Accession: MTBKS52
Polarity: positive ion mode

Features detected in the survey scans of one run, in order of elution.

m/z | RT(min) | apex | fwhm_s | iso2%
626.619 | 17.70 | 2.9e1 | 3 | -
616.581 | 17.71 | 4.4e1 | 10 | -
644.620 | 17.71 | 4.3e1 | 3 | -
591.564 | 17.71 | 3.7e1 | 3 | -
129.994 | 17.72 | 3.1e1 | 11 | -
532.494 | 17.72 | 2.3e1 | 5 | -
443.346 | 17.72 | 1.7e1 | 7 | -
406.325 | 17.72 | 1.4e1 | 5 | -
568.576 | 17.72 | 4.4e1 | 4 | -
562.547 | 17.72 | 3.9e1 | 11 | -
560.520 | 17.72 | 3.0e1 | 15 | -
537.528 | 17.72 | 3.0e1 | 11 | -
603.574 | 17.73 | 3.6e1 | 6 | -
413.285 | 17.73 | 3.3e1 | 5 | -
574.541 | 17.74 | 4.2e1 | 4 | -
591.571 | 17.74 | 4.2e1 | 6 | -
659.628 | 17.74 | 3.7e1 | 6 | -
672.636 | 17.74 | 3.6e1 | 3 | -
658.631 | 17.75 | 4.3e1 | 6 | -
588.548 | 17.75 | 3.8e1 | 5 | -
536.529 | 17.75 | 3.7e1 | 6 | -
587.531 | 17.75 | 3.6e1 | 5 | -
563.540 | 17.75 | 3.6e1 | 8 | -
675.665 | 17.75 | 3.1e1 | 6 | -
535.501 | 17.75 | 2.6e1 | 8 | -
561.515 | 17.75 | 2.4e1 | 4 | -
505.463 | 17.75 | 2.0e1 | 2 | -
304.980 | 17.75 | 1.6e1 | 5 | -
611.523 | 17.75 | 1.3e1 | 4 | -
157.091 | 17.75 | 9.1e0 | 2 | -
579.576 | 17.76 | 4.4e1 | 6 | -
617.587 | 17.76 | 4.0e1 | 12 | -
498.915 | 17.76 | 3.2e1 | 3 | -
585.516 | 17.76 | 3.0e1 | 3 | -
523.509 | 17.76 | 2.4e1 | 5 | -
558.504 | 17.76 | 2.0e1 | 11 | -
553.552 | 17.77 | 4.2e1 | 8 | -
630.602 | 17.77 | 4.1e1 | 3 | -
613.560 | 17.77 | 3.0e1 | 3 | -
498.518 | 17.77 | 1.9e1 | 5 | -
740.714 | 17.77 | 1.6e1 | 4 | -
605.590 | 17.78 | 4.3e1 | 3 | -
149.935 | 17.78 | 1.3e1 | 3 | -
547.508 | 17.79 | 2.2e1 | 3 | -
679.666 | 17.80 | 3.2e1 | 6 | -
663.664 | 17.80 | 3.0e1 | 3 | -
723.638 | 17.80 | 1.8e1 | 4 | -
651.668 | 17.81 | 3.5e1 | 4 | -
103.512 | 17.82 | 4.3e1 | 2 | -
178.998 | 17.82 | 4.0e1 | 4 | -
102.036 | 17.82 | 3.9e1 | 3 | -
418.810 | 17.83 | 2.9e1 | 5 | -
108.964 | 17.83 | 1.8e1 | 4 | -
126.971 | 17.83 | 3.1e1 | 10 | -
124.964 | 17.83 | 2.9e1 | 7 | -
521.723 | 17.83 | 2.2e1 | 5 | -
257.900 | 17.83 | 1.5e1 | 5 | -
164.002 | 17.84 | 2.6e1 | 3 | -
354.843 | 17.85 | 2.6e1 | 3 | -
520.731 | 17.87 | 2.5e1 | 4 | -
359.830 | 17.87 | 2.3e1 | 3 | -
525.704 | 17.87 | 1.6e1 | 4 | -
143.925 | 17.88 | 1.5e1 | 4 | -
658.610 | 17.88 | 6.1e0 | 4 | -
133.933 | 17.89 | 3.4e1 | 2 | -
476.735 | 17.89 | 7.3e0 | 3 | -
358.825 | 17.90 | 3.9e1 | 5 | -
145.935 | 17.90 | 3.3e1 | 5 | -
163.991 | 17.91 | 2.6e1 | 4 | -
125.479 | 17.91 | 9.1e0 | 5 | -
506.722 | 17.91 | 7.6e0 | 5 | -
122.973 | 17.92 | 1.3e1 | 5 | -
184.993 | 17.93 | 4.4e1 | 8 | -
512.827 | 17.93 | 2.6e1 | 2 | -
406.802 | 17.93 | 1.7e1 | 3 | -
102.097 | 17.94 | 1.4e1 | 7 | -
112.962 | 17.94 | 4.2e1 | 5 | -
110.524 | 17.94 | 4.1e1 | 7 | -
156.979 | 17.94 | 3.8e1 | 6 | -
260.882 | 17.94 | 3.1e1 | 4 | -
136.469 | 17.94 | 1.5e1 | 5 | -
277.871 | 17.94 | 1.5e1 | 5 | -
176.975 | 17.94 | 1.2e1 | 3 | -
103.963 | 17.94 | 1.1e1 | 7 | -
304.901 | 17.95 | 4.2e1 | 15 | -
153.007 | 17.95 | 2.8e1 | 6 | -
146.984 | 17.95 | 2.3e1 | 7 | -
109.025 | 17.95 | 2.1e1 | 9 | -
271.900 | 17.95 | 1.9e1 | 7 | -
127.460 | 17.95 | 1.8e1 | 8 | -
262.870 | 17.96 | 3.4e1 | 4 | -
137.994 | 17.96 | 3.2e1 | 5 | -
300.909 | 17.96 | 2.4e1 | 5 | -
111.528 | 17.96 | 1.4e1 | 6 | -
479.720 | 17.96 | 1.0e1 | 5 | -
105.973 | 17.96 | 8.1e0 | 3 | -
183.995 | 17.97 | 3.1e1 | 6 | -
151.957 | 17.97 | 1.6e1 | 5 | -
180.995 | 17.98 | 2.0e1 | 5 | -
125.475 | 17.98 | 1.4e1 | 2 | -
